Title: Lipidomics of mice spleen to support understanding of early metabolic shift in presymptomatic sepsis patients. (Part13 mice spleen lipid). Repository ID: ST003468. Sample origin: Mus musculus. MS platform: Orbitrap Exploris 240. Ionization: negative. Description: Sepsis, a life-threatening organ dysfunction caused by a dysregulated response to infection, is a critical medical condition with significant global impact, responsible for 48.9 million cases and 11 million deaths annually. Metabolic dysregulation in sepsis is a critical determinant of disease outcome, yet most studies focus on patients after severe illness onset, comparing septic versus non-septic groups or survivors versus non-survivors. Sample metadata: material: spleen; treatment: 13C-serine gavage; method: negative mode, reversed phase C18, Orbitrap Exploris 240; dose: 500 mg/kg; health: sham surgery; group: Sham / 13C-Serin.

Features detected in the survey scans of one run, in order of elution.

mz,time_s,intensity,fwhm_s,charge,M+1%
1135.249,791,6.4e5,5,-,-
1203.130,791,4.5e5,9,-,-
1202.192,791,3.6e5,7,-,-
310.931,791,3.1e5,20,-,-
953.124,792,1.1e6,5,1,83
800.625,792,9.3e5,4,1,48
304.914,792,8.5e5,211,-,-
938.109,792,8.5e5,4,-,-
752.559,792,8.4e5,6,1,57
983.116,792,8.3e5,3,1,41
803.196,792,6.9e5,4,-,-
1145.157,792,5.7e5,5,-,-
1133.249,792,5.6e5,5,-,-
1212.264,792,5.4e5,5,-,-
1112.246,792,5.1e5,5,-,-
440.889,792,5.1e5,5,-,-
227.492,792,4.7e5,5,-,-
1097.215,792,4.6e5,5,-,-
1214.254,792,4.2e5,6,-,-
1178.127,792,1.4e6,8,-,-
1161.218,792,1.2e6,5,-,-
1153.188,792,1.2e6,5,-,-
203.074,792,9.5e5,5,-,-
1163.215,792,8.4e5,4,-,-
1240.139,792,8.2e5,6,-,-
981.117,792,7.5e5,4,1,70
1216.104,792,6.9e5,5,1,85
201.071,792,6.2e5,5,-,-
1026.090,792,5.2e5,6,-,-
1098.205,792,3.2e5,7,-,-
812.541,793,9.2e5,5,1,54
1238.149,793,6.3e5,20,-,-
1033.179,793,3.9e5,4,-,-
1061.138,793,1.1e6,8,-,-
1198.189,793,1.0e6,8,1,117
1085.218,794,9.8e5,3,1,96
1223.184,794,5.5e5,9,-,-
991.203,795,4.0e5,4,1,76
1110.115,795,2.5e5,6,-,-
1204.129,795,2.5e5,6,-,-
764.559,795,6.8e5,4,1,48
1381.856,795,6.7e5,3,1,86
995.076,795,3.0e5,5,1,98
1225.181,795,2.5e5,4,1,76
663.576,795,2.0e5,3,-,-
1289.171,796,8.3e5,14,-,-
1201.116,796,4.8e5,3,1,70
846.561,796,3.2e5,3,1,47
1199.112,796,3.0e5,5,-,-
911.648,796,2.3e5,5,-,-
843.661,797,8.7e5,4,1,68
1211.156,797,4.2e5,15,-,-
1161.217,797,1.4e6,5,-,-
820.584,797,6.0e5,4,1,51
794.570,797,6.0e5,5,1,41
1221.185,797,4.6e5,8,1,115
1224.184,797,4.3e5,7,-,-
1057.225,797,3.1e5,3,1,69
1355.840,797,2.6e5,3,1,80
885.635,797,1.9e5,6,-,-
297.153,797,1.7e5,9,-,-
880.141,798,9.4e5,3,-,-
857.675,798,8.8e5,5,1,53
817.644,798,8.8e5,5,1,46
949.163,798,7.5e5,5,1,59
1059.223,798,3.6e5,3,1,46
1031.184,799,9.7e5,6,-,-
770.570,799,6.8e5,9,-,-
1033.188,799,5.7e5,3,-,-
1213.155,799,5.6e5,22,1,72
920.644,799,4.5e5,4,1,59
1039.206,799,3.7e5,7,1,74
869.647,799,3.6e5,5,1,49
1042.198,799,2.9e5,9,-,-
1077.181,799,2.2e5,2,1,46
1186.134,799,1.7e5,6,-,-
842.628,799,8.2e5,5,-,-
844.623,799,3.2e5,3,1,52
868.643,799,2.7e5,5,-,-
256.955,799,1.8e5,12,-,-
1102.189,799,1.8e5,7,-,-
206.973,800,1.2e6,22,-,-
1043.187,800,2.8e5,10,-,-
493.242,800,2.2e5,14,-,-
299.002,800,1.7e5,13,-,-
1351.135,800,1.7e5,7,-,-
1290.172,801,9.1e5,14,1,117
688.588,801,5.7e5,4,1,53
1212.156,801,4.6e5,15,-,-
678.559,801,1.8e5,3,-,-
502.137,801,1.6e5,5,-,-
1232.201,801,1.2e6,14,-,-
1239.168,801,3.7e5,15,1,96
1250.105,801,2.8e5,8,-,-
1254.102,801,2.4e5,8,-,-
1101.191,801,2.1e5,9,-,-
1242.165,801,2.0e5,12,-,-
1312.070,802,2.6e5,7,-,-
817.157,802,2.3e5,9,-,-
1260.136,802,1.6e5,3,-,-
